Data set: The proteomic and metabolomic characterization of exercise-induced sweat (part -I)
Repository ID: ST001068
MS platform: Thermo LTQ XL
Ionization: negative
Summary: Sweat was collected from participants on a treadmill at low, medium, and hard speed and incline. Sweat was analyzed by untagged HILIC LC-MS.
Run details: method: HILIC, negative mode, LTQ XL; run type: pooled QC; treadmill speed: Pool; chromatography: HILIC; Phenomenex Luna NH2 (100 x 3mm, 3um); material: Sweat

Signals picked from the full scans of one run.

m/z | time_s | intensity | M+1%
105.020 | 124 | 4.2e4 | -
128.961 | 126 | 3.0e4 | -
193.053 | 131 | 2.4e4 | -
128.960 | 133 | 3.5e4 | -
186.822 | 134 | 2.8e4 | -
124.008 | 138 | 1.2e5 | -
176.057 | 138 | 2.8e4 | -
257.071 | 140 | 4.7e4 | -
247.042 | 140 | 4.1e4 | -
193.054 | 141 | 2.1e4 | -
128.036 | 143 | 2.4e4 | -
129.056 | 143 | 3.4e4 | -
186.813 | 144 | 3.3e4 | -
247.042 | 146 | 2.7e4 | -
186.794 | 146 | 2.8e4 | -
146.046 | 147 | 1.9e5 | -
129.056 | 147 | 2.5e4 | -
100.961 | 149 | 5.4e4 | -
129.056 | 151 | 3.9e4 | -
186.812 | 151 | 2.8e4 | -
128.960 | 152 | 2.9e4 | -
199.072 | 153 | 3.7e4 | -
129.056 | 155 | 3.2e4 | -
186.810 | 156 | 3.3e4 | -
167.022 | 158 | 1.2e5 | -
128.960 | 164 | 3.9e4 | -
186.801 | 165 | 2.2e4 | -
129.056 | 166 | 2.9e4 | -
128.960 | 169 | 4.0e4 | -
257.070 | 169 | 6.6e4 | -
186.785 | 170 | 2.3e4 | -
193.055 | 171 | 3.4e4 | -
247.042 | 171 | 8.5e4 | -
249.037 | 172 | 4.5e4 | -
340.107 | 175 | 8.6e4 | -
133.015 | 176 | 3.5e4 | -
257.079 | 177 | 8.1e5 | 11
196.024 | 177 | 7.3e4 | -
279.060 | 177 | 1.1e5 | -
100.961 | 177 | 4.8e4 | -
186.825 | 177 | 2.8e4 | -
128.036 | 178 | 2.4e7 | 5
174.041 | 178 | 9.3e5 | 6
134.050 | 178 | 6.9e4 | -
129.056 | 179 | 3.5e4 | -
128.023 | 181 | 8.1e4 | -
164.013 | 181 | 8.5e4 | -
133.015 | 181 | 3.4e4 | -
186.781 | 182 | 2.6e4 | -
229.084 | 184 | 3.6e4 | -
128.960 | 186 | 3.3e4 | -
340.110 | 186 | 4.4e4 | -
249.037 | 186 | 2.8e4 | -
129.056 | 186 | 3.3e4 | -
247.042 | 187 | 8.9e4 | -
137.009 | 187 | 2.4e4 | -
193.054 | 188 | 3.4e4 | -
247.041 | 194 | 4.1e4 | -
128.960 | 194 | 3.8e4 | -
174.041 | 204 | 2.5e4 | -
193.054 | 206 | 4.8e4 | -
186.802 | 206 | 3.0e4 | -
247.042 | 207 | 6.1e4 | -
257.070 | 208 | 8.6e4 | -
154.058 | 209 | 7.3e4 | -
129.039 | 212 | 2.4e4 | -
129.056 | 212 | 3.5e4 | -
247.041 | 220 | 4.0e4 | -
129.056 | 222 | 2.9e4 | -
257.070 | 223 | 1.0e5 | -
193.054 | 223 | 4.7e4 | -
129.056 | 225 | 3.5e4 | -
137.036 | 228 | 5.8e4 | -
118.931 | 229 | 3.0e4 | -
172.986 | 232 | 2.5e4 | -
118.931 | 233 | 3.7e4 | -
298.881 | 235 | 4.3e4 | -
172.986 | 235 | 3.0e4 | -
130.958 | 235 | 3.0e5 | -
215.068 | 236 | 4.4e4 | -
128.960 | 236 | 4.3e6 | -
137.036 | 237 | 3.0e4 | -
212.922 | 238 | 3.4e5 | -
115.004 | 239 | 2.8e4 | -
129.056 | 239 | 3.0e4 | -
186.796 | 240 | 3.0e4 | -
129.964 | 240 | 9.6e4 | -
137.036 | 240 | 2.5e4 | -
214.919 | 241 | 5.6e4 | -
118.931 | 241 | 3.2e4 | -
186.820 | 241 | 3.3e4 | -
296.883 | 242 | 1.8e5 | -
380.844 | 243 | 5.6e4 | -
172.986 | 243 | 2.6e4 | -
129.056 | 244 | 3.1e4 | -
118.932 | 245 | 2.7e4 | -
186.802 | 246 | 3.8e4 | -
172.987 | 246 | 2.7e4 | -
186.794 | 249 | 3.3e4 | -
118.931 | 250 | 3.0e4 | -
186.816 | 250 | 3.1e4 | -
380.845 | 251 | 3.2e4 | -
129.056 | 251 | 2.9e4 | -
129.056 | 255 | 3.6e4 | -
186.805 | 255 | 3.3e4 | -
274.055 | 258 | 4.6e4 | -
186.797 | 262 | 2.9e4 | -
129.964 | 263 | 2.9e4 | -
129.056 | 267 | 2.9e4 | -
137.037 | 268 | 3.3e4 | -
137.010 | 270 | 2.1e4 | -
196.948 | 276 | 3.5e4 | -
129.056 | 277 | 2.6e4 | -
113.990 | 279 | 3.1e5 | -
157.012 | 280 | 1.0e5 | -
112.986 | 280 | 1.4e7 | -
180.974 | 280 | 2.0e6 | -
114.990 | 280 | 1.2e5 | -
317.951 | 281 | 4.3e4 | -
316.949 | 281 | 6.0e5 | -
452.924 | 281 | 2.1e5 | -
520.911 | 281 | 1.2e5 | -
181.977 | 282 | 9.9e4 | -
186.806 | 282 | 3.6e4 | -
248.961 | 283 | 1.3e6 | -
102.958 | 283 | 4.5e4 | -
186.827 | 284 | 3.5e4 | -
384.936 | 284 | 3.1e5 | -
249.965 | 284 | 6.8e4 | -
112.997 | 285 | 8.3e4 | -
186.803 | 289 | 3.8e4 | -
112.996 | 292 | 4.8e4 | -
186.807 | 293 | 3.9e4 | -
186.794 | 293 | 3.3e4 | -
128.036 | 297 | 3.7e4 | -
102.958 | 298 | 2.9e4 | -
181.977 | 299 | 3.2e4 | -
129.056 | 301 | 3.2e4 | -
186.797 | 303 | 3.5e4 | -
129.056 | 305 | 2.3e4 | -
128.036 | 306 | 2.9e4 | -
128.960 | 308 | 1.1e5 | -
128.036 | 309 | 3.5e4 | -
186.809 | 313 | 3.5e4 | -
186.790 | 316 | 3.1e4 | -
118.051 | 317 | 2.4e5 | -
128.036 | 318 | 5.5e4 | -
113.990 | 321 | 3.2e4 | -
137.010 | 322 | 2.6e4 | -
123.062 | 322 | 8.9e4 | -
257.070 | 323 | 3.2e4 | -
248.961 | 323 | 2.6e4 | -
186.812 | 323 | 3.4e4 | -
113.989 | 323 | 2.7e4 | -
128.036 | 325 | 3.9e4 | -
166.015 | 328 | 2.3e4 | -
121.030 | 328 | 2.9e4 | -
186.819 | 329 | 3.6e4 | -
248.960 | 329 | 4.0e4 | -
257.071 | 329 | 9.3e4 | -
193.055 | 329 | 5.4e4 | -
129.056 | 329 | 3.0e4 | -
128.036 | 330 | 4.5e4 | -
129.056 | 333 | 2.5e4 | -
186.796 | 334 | 3.5e4 | -
137.010 | 335 | 2.6e4 | -
129.056 | 340 | 3.5e4 | -
180.974 | 342 | 3.2e4 | -
186.795 | 345 | 3.1e4 | -
257.071 | 347 | 3.0e4 | -
172.023 | 348 | 1.7e5 | -
131.047 | 349 | 2.3e5 | -
231.060 | 349 | 6.6e4 | -
150.041 | 349 | 3.9e4 | -
186.819 | 349 | 2.6e4 | -
104.036 | 349 | 2.3e6 | 3
199.034 | 349 | 2.5e4 | -
108.043 | 349 | 1.9e5 | -
113.036 | 350 | 2.4e4 | -
145.063 | 351 | 5.2e4 | -
257.070 | 351 | 3.4e4 | -
186.807 | 351 | 2.7e4 | -
128.036 | 351 | 3.2e4 | -
129.057 | 353 | 3.1e4 | -
186.805 | 355 | 2.7e4 | -
193.054 | 357 | 3.6e4 | -
257.071 | 358 | 4.3e4 | -
186.811 | 360 | 2.9e4 | -
186.789 | 362 | 2.3e4 | -
186.817 | 363 | 2.7e4 | -
121.030 | 365 | 3.4e4 | -
166.015 | 365 | 3.0e4 | -
186.806 | 366 | 3.4e4 | -
265.095 | 366 | 2.8e4 | -
129.056 | 368 | 2.9e4 | -
186.787 | 368 | 2.8e4 | -
121.030 | 371 | 3.1e4 | -
128.036 | 371 | 2.8e4 | -
166.015 | 372 | 2.2e4 | -
129.056 | 374 | 3.3e4 | -
